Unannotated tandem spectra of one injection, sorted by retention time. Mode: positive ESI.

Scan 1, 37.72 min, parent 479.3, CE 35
peaks <- data.frame(Mz = c(337.4, 338.3, 339.4, 460.2),
  ab = c(1000, 186, 13, 37))

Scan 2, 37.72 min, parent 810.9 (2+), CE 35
peaks <- data.frame(Mz = c(666.1, 667.2, 671.3, 680.1, 681.1, 722.6, 723.5, 727.8, 736.6, 737.6, 788.2, 789.1, 792.7, 793.4, 994.5, 1065.5, 1066.5, 1164.5, 1165.6, 1166.7, 1221.7, 1222.7),
  ab = c(168, 47, 35, 673, 99, 179, 38, 66, 1000, 212, 170, 31, 38, 58, 53, 87, 52, 194, 121, 33, 95, 55))

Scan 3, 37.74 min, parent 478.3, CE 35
peaks <- data.frame(Mz = c(337.3, 338.3, 460.2),
  ab = c(1000, 171, 37))

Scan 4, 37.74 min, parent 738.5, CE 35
peaks <- data.frame(Mz = c(304.4, 597.5, 598.5),
  ab = c(10, 1000, 304))

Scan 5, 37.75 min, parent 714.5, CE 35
peaks <- data.frame(Mz = c(516.5, 534.4, 573.5, 574.5, 600.9, 601.6, 696.5),
  ab = c(19, 96, 1000, 381, 13, 18, 609))

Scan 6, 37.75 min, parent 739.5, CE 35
peaks <- data.frame(Mz = c(304.3, 597.5, 598.5, 599.6),
  ab = c(12, 1000, 411, 82))

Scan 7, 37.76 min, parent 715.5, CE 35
peaks <- data.frame(Mz = c(534.4, 535.5, 552.5, 573.5, 574.5, 575.5, 602.7, 696.4, 697.4),
  ab = c(97, 39, 16, 1000, 397, 71, 12, 591, 226))

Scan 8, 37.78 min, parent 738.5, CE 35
peaks <- data.frame(Mz = c(304.4, 306.5, 597.5, 598.5),
  ab = c(10, 13, 1000, 328))

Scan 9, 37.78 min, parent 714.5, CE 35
peaks <- data.frame(Mz = c(516.4, 534.4, 573.4, 574.5, 601.5, 695.8, 696.5),
  ab = c(12, 76, 1000, 302, 21, 40, 501))

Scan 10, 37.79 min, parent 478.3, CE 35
peaks <- data.frame(Mz = c(337.3, 338.4, 460.3),
  ab = c(1000, 178, 35))

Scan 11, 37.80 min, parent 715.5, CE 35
peaks <- data.frame(Mz = c(534.4, 535.5, 552.0, 573.5, 574.5, 575.6, 602.4, 696.4, 697.4),
  ab = c(102, 32, 30, 1000, 397, 70, 10, 661, 164))

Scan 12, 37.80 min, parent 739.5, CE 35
peaks <- data.frame(Mz = c(304.3, 597.5, 598.5, 599.5),
  ab = c(15, 1000, 443, 96))

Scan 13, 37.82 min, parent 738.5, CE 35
peaks <- data.frame(Mz = c(597.5, 598.5),
  ab = c(1000, 295))

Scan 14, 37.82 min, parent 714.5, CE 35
peaks <- data.frame(Mz = c(516.6, 534.4, 552.3, 573.5, 574.5, 600.5, 601.6, 602.5, 696.4),
  ab = c(12, 89, 14, 1000, 323, 12, 25, 11, 586))

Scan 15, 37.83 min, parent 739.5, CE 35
peaks <- data.frame(Mz = c(597.5, 598.5, 599.5),
  ab = c(1000, 442, 85))

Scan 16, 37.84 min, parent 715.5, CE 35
peaks <- data.frame(Mz = c(317.4, 534.4, 535.5, 552.4, 573.5, 574.5, 575.6, 602.7, 696.4, 697.5),
  ab = c(12, 118, 30, 26, 1000, 386, 57, 16, 569, 178))

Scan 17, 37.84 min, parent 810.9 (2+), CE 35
peaks <- data.frame(Mz = c(439.0, 666.1, 666.9, 671.2, 680.1, 681.0, 722.7, 736.7, 737.5, 738.1, 780.5, 788.1, 788.9, 793.6, 794.5, 994.6, 1065.5, 1066.6, 1164.6, 1165.7, 1221.6, 1222.6),
  ab = c(31, 170, 41, 32, 623, 125, 155, 1000, 182, 58, 31, 167, 35, 61, 31, 45, 95, 56, 199, 115, 71, 46))

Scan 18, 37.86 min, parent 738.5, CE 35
peaks <- data.frame(Mz = c(304.5, 597.5, 598.5),
  ab = c(13, 1000, 342))

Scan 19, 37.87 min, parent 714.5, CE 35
peaks <- data.frame(Mz = c(534.4, 552.1, 573.5, 574.5, 600.5, 601.5, 696.4),
  ab = c(78, 13, 1000, 361, 14, 25, 525))

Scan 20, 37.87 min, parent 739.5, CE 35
peaks <- data.frame(Mz = c(597.5, 598.5, 599.6),
  ab = c(1000, 382, 76))

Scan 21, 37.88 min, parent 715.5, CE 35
peaks <- data.frame(Mz = c(534.5, 535.5, 552.1, 573.5, 574.5, 575.5, 696.4, 697.5),
  ab = c(77, 26, 22, 1000, 399, 74, 576, 194))

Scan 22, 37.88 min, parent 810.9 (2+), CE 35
peaks <- data.frame(Mz = c(666.1, 667.0, 671.5, 680.1, 681.1, 722.7, 723.6, 727.7, 736.7, 737.5, 788.1, 788.9, 793.1, 793.8, 994.5, 1065.5, 1066.6, 1164.6, 1165.6, 1166.5, 1221.6, 1222.7),
  ab = c(185, 63, 29, 507, 134, 125, 27, 47, 1000, 160, 155, 43, 75, 32, 56, 67, 51, 183, 141, 41, 105, 55))

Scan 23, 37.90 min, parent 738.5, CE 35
peaks <- data.frame(Mz = c(304.5, 597.5, 598.6),
  ab = c(11, 1000, 312))

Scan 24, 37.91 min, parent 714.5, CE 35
peaks <- data.frame(Mz = c(516.5, 534.5, 573.5, 574.5, 601.5, 696.3),
  ab = c(14, 100, 1000, 316, 19, 510))

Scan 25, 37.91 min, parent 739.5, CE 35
peaks <- data.frame(Mz = c(304.5, 597.5, 598.5, 599.5),
  ab = c(10, 1000, 346, 91))

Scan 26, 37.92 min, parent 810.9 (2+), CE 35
peaks <- data.frame(Mz = c(666.0, 666.8, 680.1, 681.0, 722.6, 723.4, 727.7, 736.6, 737.6, 788.2, 789.0, 792.7, 793.5, 994.6, 995.6, 1065.5, 1066.5, 1164.6, 1165.6, 1166.7, 1221.7, 1222.6),
  ab = c(118, 65, 519, 122, 158, 67, 53, 1000, 177, 137, 40, 30, 117, 33, 32, 69, 46, 185, 114, 50, 84, 33))

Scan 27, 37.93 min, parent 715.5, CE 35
peaks <- data.frame(Mz = c(534.4, 535.4, 552.3, 573.5, 574.5, 575.6, 696.3, 697.5),
  ab = c(97, 24, 22, 1000, 401, 66, 587, 209))

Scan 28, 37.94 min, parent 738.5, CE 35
peaks <- data.frame(Mz = c(306.5, 597.5, 598.5),
  ab = c(10, 1000, 302))

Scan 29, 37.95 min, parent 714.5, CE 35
peaks <- data.frame(Mz = c(516.7, 534.4, 551.8, 573.5, 574.5, 600.6, 601.6, 695.9, 696.5),
  ab = c(11, 79, 10, 1000, 343, 11, 22, 49, 502))

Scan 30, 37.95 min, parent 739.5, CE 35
peaks <- data.frame(Mz = c(306.5, 597.5, 598.5, 599.6),
  ab = c(12, 1000, 397, 79))

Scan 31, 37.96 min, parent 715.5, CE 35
peaks <- data.frame(Mz = c(516.5, 534.4, 535.5, 552.0, 573.5, 574.5, 575.6, 696.4, 697.5),
  ab = c(14, 73, 22, 23, 1000, 400, 53, 568, 196))

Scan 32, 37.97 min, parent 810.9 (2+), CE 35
peaks <- data.frame(Mz = c(308.3, 666.1, 667.0, 680.1, 681.0, 722.6, 723.6, 727.7, 736.6, 737.6, 788.1, 788.9, 793.0, 793.8, 994.4, 1065.5, 1066.5, 1164.6, 1165.7, 1166.6, 1221.6, 1222.6),
  ab = c(46, 162, 54, 630, 146, 191, 38, 53, 1000, 219, 159, 40, 53, 57, 55, 96, 43, 203, 90, 36, 99, 46))

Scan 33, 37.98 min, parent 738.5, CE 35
peaks <- data.frame(Mz = c(306.6, 597.5, 598.5),
  ab = c(12, 1000, 331))

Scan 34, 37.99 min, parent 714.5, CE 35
peaks <- data.frame(Mz = c(534.5, 552.3, 573.5, 574.5, 600.6, 601.6, 696.4),
  ab = c(73, 12, 1000, 278, 11, 15, 465))

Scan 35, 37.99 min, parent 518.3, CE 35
peaks <- data.frame(Mz = c(184.1, 185.1, 500.4, 501.4),
  ab = c(385, 17, 1000, 261))

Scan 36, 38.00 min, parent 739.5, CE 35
peaks <- data.frame(Mz = c(304.3, 306.5, 597.5, 598.5, 599.6),
  ab = c(12, 12, 1000, 399, 67))

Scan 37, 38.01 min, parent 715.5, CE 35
peaks <- data.frame(Mz = c(516.4, 534.5, 535.5, 552.2, 573.5, 574.5, 575.6, 696.4, 697.4),
  ab = c(10, 72, 22, 14, 1000, 438, 85, 509, 178))

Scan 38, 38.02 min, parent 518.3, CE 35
peaks <- data.frame(Mz = c(184.1, 185.1, 500.4, 501.4),
  ab = c(481, 16, 1000, 282))

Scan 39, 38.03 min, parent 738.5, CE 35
peaks <- data.frame(Mz = c(306.3, 597.5, 598.5),
  ab = c(14, 1000, 305))

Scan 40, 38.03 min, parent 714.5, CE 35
peaks <- data.frame(Mz = c(516.5, 534.4, 552.2, 573.5, 574.5, 600.5, 601.5, 602.5, 696.4),
  ab = c(14, 88, 13, 1000, 351, 16, 25, 13, 485))

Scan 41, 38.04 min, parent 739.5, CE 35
peaks <- data.frame(Mz = c(304.5, 306.3, 597.5, 598.5, 599.6),
  ab = c(16, 16, 1000, 399, 88))

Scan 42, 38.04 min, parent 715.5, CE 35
peaks <- data.frame(Mz = c(534.4, 535.6, 552.4, 573.5, 574.5, 575.6, 696.3, 697.5),
  ab = c(64, 19, 13, 1000, 330, 73, 418, 187))

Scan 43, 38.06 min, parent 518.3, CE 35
peaks <- data.frame(Mz = c(184.2, 185.2, 500.4, 501.4),
  ab = c(437, 24, 1000, 255))

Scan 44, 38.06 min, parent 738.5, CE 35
peaks <- data.frame(Mz = c(306.3, 597.5, 598.5),
  ab = c(11, 1000, 253))

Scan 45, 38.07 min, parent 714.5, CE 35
peaks <- data.frame(Mz = c(516.6, 534.4, 573.5, 574.5, 600.5, 601.4, 696.4, 697.5),
  ab = c(21, 70, 1000, 341, 11, 35, 520, 12))

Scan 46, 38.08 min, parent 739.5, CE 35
peaks <- data.frame(Mz = c(306.3, 597.5, 598.4, 599.5),
  ab = c(11, 1000, 404, 70))

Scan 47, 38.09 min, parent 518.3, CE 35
peaks <- data.frame(Mz = c(184.1, 185.1, 500.4, 501.4),
  ab = c(379, 14, 1000, 239))

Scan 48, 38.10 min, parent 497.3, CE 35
peaks <- data.frame(Mz = c(171.2, 173.2, 199.1, 243.3, 259.2, 261.3, 303.3, 315.4, 327.3, 333.4, 335.3, 336.4, 341.4, 345.5, 351.4, 369.3, 387.3, 405.2, 443.3, 444.5, 461.3, 479.3),
  ab = c(70, 75, 75, 107, 86, 149, 86, 71, 64, 90, 1000, 213, 72, 69, 183, 228, 69, 89, 330, 74, 300, 362))

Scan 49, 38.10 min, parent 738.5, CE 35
peaks <- data.frame(Mz = c(597.5, 598.6),
  ab = c(1000, 306))

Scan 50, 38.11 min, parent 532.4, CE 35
peaks <- data.frame(Mz = c(243.3, 261.3, 279.3, 335.4, 353.2, 443.4, 461.4, 479.6, 497.3, 515.2),
  ab = c(58, 138, 11, 142, 834, 11, 13, 12, 1000, 69))

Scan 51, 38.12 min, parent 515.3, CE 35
peaks <- data.frame(Mz = c(243.3, 245.3, 261.3, 279.4, 283.1, 335.4, 345.3, 353.4, 369.6, 377.4, 387.3, 395.4, 405.3, 413.5, 419.3, 425.5, 443.4, 459.0, 461.3, 479.4, 497.4, 498.5),
  ab = c(30, 21, 43, 36, 18, 65, 24, 364, 36, 21, 36, 22, 67, 24, 78, 20, 88, 31, 159, 174, 1000, 74))

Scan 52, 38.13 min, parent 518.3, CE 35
peaks <- data.frame(Mz = c(184.1, 185.1, 500.4, 501.4),
  ab = c(371, 16, 1000, 235))

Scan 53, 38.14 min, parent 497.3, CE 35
peaks <- data.frame(Mz = c(159.2, 185.2, 241.3, 243.2, 261.3, 303.5, 315.3, 327.3, 333.4, 335.3, 336.4, 351.4, 369.4, 370.4, 377.4, 387.4, 405.3, 443.4, 444.4, 461.4, 479.3, 480.3),
  ab = c(86, 81, 83, 146, 211, 90, 93, 111, 78, 1000, 171, 146, 187, 75, 90, 79, 115, 337, 154, 223, 335, 78))

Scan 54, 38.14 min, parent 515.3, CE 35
peaks <- data.frame(Mz = c(243.2, 261.3, 262.4, 335.4, 351.5, 353.4, 365.4, 369.3, 377.2, 387.4, 395.3, 405.4, 419.5, 420.3, 423.2, 437.4, 441.1, 443.4, 461.3, 479.3, 497.3, 498.3),
  ab = c(45, 69, 18, 55, 41, 424, 22, 28, 38, 28, 49, 74, 95, 17, 26, 41, 18, 53, 208, 222, 1000, 56))

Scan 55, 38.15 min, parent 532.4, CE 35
peaks <- data.frame(Mz = c(229.3, 243.2, 261.2, 317.4, 335.4, 353.2, 461.4, 479.3, 497.3, 515.0),
  ab = c(11, 80, 147, 13, 150, 962, 15, 12, 1000, 81))

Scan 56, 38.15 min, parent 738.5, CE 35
peaks <- data.frame(Mz = c(304.4, 306.3, 597.4, 598.6),
  ab = c(10, 10, 1000, 325))

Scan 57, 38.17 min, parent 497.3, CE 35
peaks <- data.frame(Mz = c(171.1, 185.1, 241.4, 243.3, 259.3, 261.3, 285.3, 287.4, 303.4, 315.3, 317.2, 327.4, 335.3, 336.4, 351.3, 369.3, 387.3, 405.3, 425.4, 443.3, 461.3, 479.3),
  ab = c(63, 72, 61, 138, 66, 182, 67, 58, 97, 94, 70, 78, 1000, 198, 152, 178, 57, 96, 61, 295, 233, 281))

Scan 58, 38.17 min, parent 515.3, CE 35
peaks <- data.frame(Mz = c(163.1, 243.4, 261.3, 267.3, 277.4, 335.4, 351.3, 353.4, 354.3, 369.2, 371.0, 387.2, 395.4, 405.3, 419.4, 423.3, 437.3, 443.5, 461.4, 479.2, 497.3, 498.4),
  ab = c(17, 44, 48, 21, 17, 89, 16, 413, 18, 22, 19, 25, 47, 87, 112, 24, 34, 60, 131, 120, 1000, 26))

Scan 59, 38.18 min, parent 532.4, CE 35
peaks <- data.frame(Mz = c(243.3, 261.3, 279.2, 335.4, 353.4, 461.3, 479.3, 497.3, 498.2, 515.1),
  ab = c(90, 149, 12, 172, 1000, 16, 16, 976, 17, 83))

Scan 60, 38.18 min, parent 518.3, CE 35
peaks <- data.frame(Mz = c(184.1, 185.1, 500.4, 501.5),
  ab = c(403, 26, 1000, 232))

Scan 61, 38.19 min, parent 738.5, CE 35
peaks <- data.frame(Mz = c(304.4, 597.5, 598.6),
  ab = c(10, 1000, 313))

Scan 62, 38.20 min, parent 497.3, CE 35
peaks <- data.frame(Mz = c(159.2, 171.2, 173.3, 187.3, 199.2, 201.2, 243.3, 261.3, 303.2, 315.3, 327.4, 333.3, 335.3, 336.3, 341.3, 351.3, 369.4, 387.3, 443.4, 444.5, 461.4, 479.3),
  ab = c(79, 82, 75, 68, 74, 67, 87, 146, 78, 78, 78, 91, 1000, 231, 61, 147, 138, 87, 290, 76, 204, 281))

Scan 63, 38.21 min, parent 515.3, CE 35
peaks <- data.frame(Mz = c(159.3, 243.3, 261.3, 262.5, 279.3, 297.3, 335.3, 351.4, 353.3, 369.4, 377.8, 387.3, 395.3, 405.2, 419.3, 423.4, 437.3, 443.4, 461.4, 479.3, 497.3, 498.1),
  ab = c(10, 32, 98, 21, 17, 18, 77, 12, 346, 19, 21, 29, 44, 61, 138, 28, 47, 61, 119, 199, 1000, 19))

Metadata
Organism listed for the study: Glycine max
Mass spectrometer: LTQ-FT (Thermo Fisher Scientific)
Sample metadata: cultivar: Koitozairai; organism: Glycine max; tissue: green seed
Study: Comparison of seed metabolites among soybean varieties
